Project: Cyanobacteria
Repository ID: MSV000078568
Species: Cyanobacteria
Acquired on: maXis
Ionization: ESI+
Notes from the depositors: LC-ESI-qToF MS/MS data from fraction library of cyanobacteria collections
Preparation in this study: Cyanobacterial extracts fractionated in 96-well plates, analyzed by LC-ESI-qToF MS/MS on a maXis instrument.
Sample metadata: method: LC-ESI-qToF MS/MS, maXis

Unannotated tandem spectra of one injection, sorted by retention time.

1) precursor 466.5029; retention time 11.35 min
Ion m/z               relative abundance
129.989               8
158.964               10
184.885               7
214.214               7
228.954               8
241.267               7
242.279               10
243.253               9
257.273               10
258.026               7
265.963               23
296.330               9
302.149               7
463.284               10
463.776               27
464.284               7
464.518               9
466.499               100

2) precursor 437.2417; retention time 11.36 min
Ion m/z               relative abundance
122.094               4
166.098               4
184.889               6
243.290               4
299.132               6
300.970               3
300.997               4
301.222               4
321.859               4
361.288               5
371.158               3
399.252               5
406.756               4
407.218               4
434.298               9
435.206               4
435.422               5
437.238               100

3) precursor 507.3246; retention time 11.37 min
Ion m/z               relative abundance
129.991               20
215.095               16
226.947               15
242.300               15
269.241               17
291.230               14
371.160               13
437.176               23
437.232               23
441.265               14
470.333               15
493.558               17
504.288               15
504.571               16
504.831               14
505.197               18
505.257               13
507.326               100

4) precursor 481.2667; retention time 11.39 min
Ion m/z               relative abundance
215.775               5
218.111               7
252.188               5
254.304               5
284.291               5
343.980               5
351.145               6
353.187               5
411.218               5
428.720               6
441.298               11
442.297               5
446.357               5
468.387               5
478.277               5
478.485               5
478.524               5
481.260               100

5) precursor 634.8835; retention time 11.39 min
Ion m/z               relative abundance
158.966               22
195.122               8
198.960               7
205.110               7
226.951               100
227.953               7
278.137               7
283.269               7
294.936               10
362.928               63
373.755               7
409.384               8
430.913               35
461.029               7
497.287               7
569.315               9
577.913               7
631.596               7

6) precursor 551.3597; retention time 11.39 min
Ion m/z               relative abundance
142.075               8
166.095               10
174.994               9
185.076               10
218.087               11
254.285               9
255.283               9
298.309               8
298.347               9
325.064               9
347.158               8
417.469               9
450.293               9
481.265               22
492.568               9
521.560               11
549.585               11
551.353               100

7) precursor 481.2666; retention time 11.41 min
Ion m/z               relative abundance
175.031               4
199.089               3
228.231               6
283.175               3
284.191               4
344.150               3
366.903               4
378.096               3
411.227               5
412.228               3
415.258               3
441.296               26
442.302               5
446.786               4
478.185               3
478.287               3
478.534               4
481.262               100

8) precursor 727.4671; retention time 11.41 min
Ion m/z               relative abundance
186.080               5
211.933               7
216.928               6
226.951               18
297.245               6
309.148               6
320.202               6
320.861               11
336.969               7
353.139               6
376.902               5
401.936               6
488.776               7
526.038               6
593.829               6
657.476               6
686.468               6
727.458               100

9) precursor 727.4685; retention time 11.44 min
Ion m/z               relative abundance
49.979                6
65.901                7
129.985               6
158.969               6
198.960               7
221.190               7
226.959               9
229.113               6
273.157               7
289.124               7
301.148               7
307.181               7
524.836               12
642.936               7
685.434               14
686.437               10
698.320               9
727.461               100

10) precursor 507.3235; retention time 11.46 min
Ion m/z               relative abundance
254.275               9
284.812               9
285.299               12
303.994               9
417.242               10
424.144               9
437.233               24
438.241               17
439.143               10
441.297               16
442.296               12
466.492               14
469.314               9
490.259               10
504.314               12
504.802               9
505.342               14
507.320               100

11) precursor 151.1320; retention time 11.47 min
Ion m/z               relative abundance
62.944                14
104.059               15
105.056               16
120.079               11
121.087               16
134.097               58
135.019               16
135.105               100
136.105               31
148.114               13
151.130               63

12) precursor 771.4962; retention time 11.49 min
Ion m/z               relative abundance
120.042               8
158.965               16
226.953               64
295.974               7
362.929               22
363.204               7
363.934               7
393.215               10
399.244               9
401.949               8
421.269               7
430.912               32
498.896               48
519.328               9
566.886               7
702.851               9
743.547               8
771.489               100

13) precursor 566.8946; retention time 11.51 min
Ion m/z               relative abundance
158.965               63
226.951               100
254.282               10
261.119               11
265.961               27
294.936               42
331.175               9
353.746               11
362.928               78
364.935               11
430.917               42
431.908               10
522.555               29
529.853               11
563.433               12
564.383               10
564.608               14
565.372               17

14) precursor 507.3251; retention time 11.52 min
Ion m/z               relative abundance
111.049               14
169.203               13
200.102               14
224.199               12
254.276               11
256.283               11
261.129               13
265.966               11
270.331               11
282.317               12
390.869               12
423.162               11
437.237               28
464.515               13
465.012               11
505.319               14
505.572               11
507.328               100

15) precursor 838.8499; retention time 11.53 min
Ion m/z               relative abundance
100.090               9
158.963               21
226.950               100
265.960               9
281.156               9
362.924               22
363.932               11
430.917               19
431.923               9
498.896               9
566.881               28
634.874               16
702.868               30
703.872               9
770.837               8
771.486               13
772.479               9
773.496               8

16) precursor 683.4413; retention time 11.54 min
Ion m/z               relative abundance
158.963               10
215.126               6
226.956               6
293.213               7
328.056               6
359.877               7
389.862               6
413.854               6
430.908               5
479.234               5
498.899               5
613.344               7
614.347               7
636.311               5
663.459               7
679.545               5
681.401               9
683.432               100

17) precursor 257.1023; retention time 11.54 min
Ion m/z               relative abundance
46.997                8
123.111               6
146.122               6
177.114               6
187.055               6
203.100               8
228.135               7
239.150               7
240.148               6
255.123               14
257.099               100

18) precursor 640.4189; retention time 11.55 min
Ion m/z               relative abundance
182.970               51
226.954               97
256.311               55
259.097               55
265.964               84
283.262               49
299.014               49
336.264               48
362.928               66
437.887               52
438.153               45
507.148               45
535.386               46
558.147               51
570.320               100
636.874               54
637.396               51
638.667               70

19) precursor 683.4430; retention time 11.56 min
Ion m/z               relative abundance
158.963               77
184.100               38
226.959               100
243.935               35
262.117               37
273.144               37
287.154               35
297.289               35
368.159               45
385.126               39
404.326               38
517.242               35
607.403               37
613.342               40
614.338               71
625.544               43
661.503               35
681.612               39

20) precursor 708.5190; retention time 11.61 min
Ion m/z               relative abundance
158.964               9
265.961               12
383.141               10
439.206               21
440.214               9
495.269               99
496.273               31
497.270               11
551.330               60
552.333               20
607.395               19
608.396               21
663.460               100
664.463               30
665.467               13
704.795               13
706.407               9
708.514               88

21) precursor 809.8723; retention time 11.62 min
Ion m/z               relative abundance
133.089               8
135.129               8
148.111               8
150.129               100
151.134               25
158.965               17
174.027               8
226.953               32
265.964               25
282.963               8
292.929               9
304.983               8
410.374               8
446.280               8
534.304               10
537.909               11
673.906               10
796.782               9

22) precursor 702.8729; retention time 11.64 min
Ion m/z               relative abundance
158.966               13
226.953               78
271.160               9
283.200               9
294.934               14
362.926               20
430.918               100
439.202               9
492.950               9
495.266               29
498.907               12
551.332               11
566.903               16
567.897               8
605.241               8
607.394               20
634.877               8
663.457               24

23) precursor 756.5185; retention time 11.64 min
Ion m/z               relative abundance
94.067                20
95.071                9
158.964               8
226.945               16
362.938               9
420.891               9
424.254               10
430.104               11
627.246               9
685.436               100
686.446               52
687.442               13
688.446               14
688.504               9
734.687               8
753.425               14
754.772               13
756.520               10

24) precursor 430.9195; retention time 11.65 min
Ion m/z               relative abundance
91.003                4
92.017                5
159.004               19
221.202               5
227.008               100
229.016               5
261.188               5
266.016               5
267.036               5
293.276               4
331.229               5
374.353               4
407.817               6
416.349               6
428.431               5
428.839               5
429.136               4
429.281               9

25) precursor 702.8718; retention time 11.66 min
Ion m/z               relative abundance
159.003               40
161.086               9
227.008               100
244.011               8
295.009               10
363.018               22
383.238               8
431.021               59
432.034               11
433.021               9
439.313               23
470.038               9
495.387               44
499.034               18
551.467               33
567.031               15
607.553               11
663.617               31

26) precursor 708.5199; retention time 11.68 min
Ion m/z               relative abundance
383.332               4
439.421               21
440.426               8
495.512               100
496.516               32
497.520               5
551.602               48
552.607               17
553.610               3
607.693               13
608.696               7
663.784               98
664.787               48
665.789               8

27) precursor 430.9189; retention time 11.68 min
Ion m/z               relative abundance
116.851               4
159.047               6
185.077               5
185.193               5
198.069               5
227.065               100
227.101               4
228.068               7
295.080               11
345.423               6
363.105               3
364.109               5
415.463               5
429.374               5
429.403               6

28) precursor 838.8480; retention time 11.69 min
Ion m/z               relative abundance
159.045               9
173.164               100
174.168               19
176.210               5
178.230               8
227.064               39
266.107               5
297.146               5
363.103               12
431.123               15
499.141               9
567.169               18
635.187               8
642.979               5
685.771               7
686.781               6
703.209               9
771.230               7

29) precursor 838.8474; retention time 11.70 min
Ion m/z               relative abundance
173.123               100
174.125               9
175.129               11
175.165               7
176.172               7
178.202               6
227.009               51
228.011               8
363.018               14
431.021               21
470.043               5
499.034               9
538.036               5
567.031               26
635.038               10
674.082               5
703.035               11
771.683               8

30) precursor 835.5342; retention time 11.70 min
Ion m/z               relative abundance
78.076                4
159.001               9
172.156               7
173.122               100
176.143               4
227.008               32
229.011               4
238.257               4
363.023               6
431.023               7
481.368               4
499.033               12
567.033               17
635.041               8
685.614               7
703.038               11
771.681               4
831.879               4
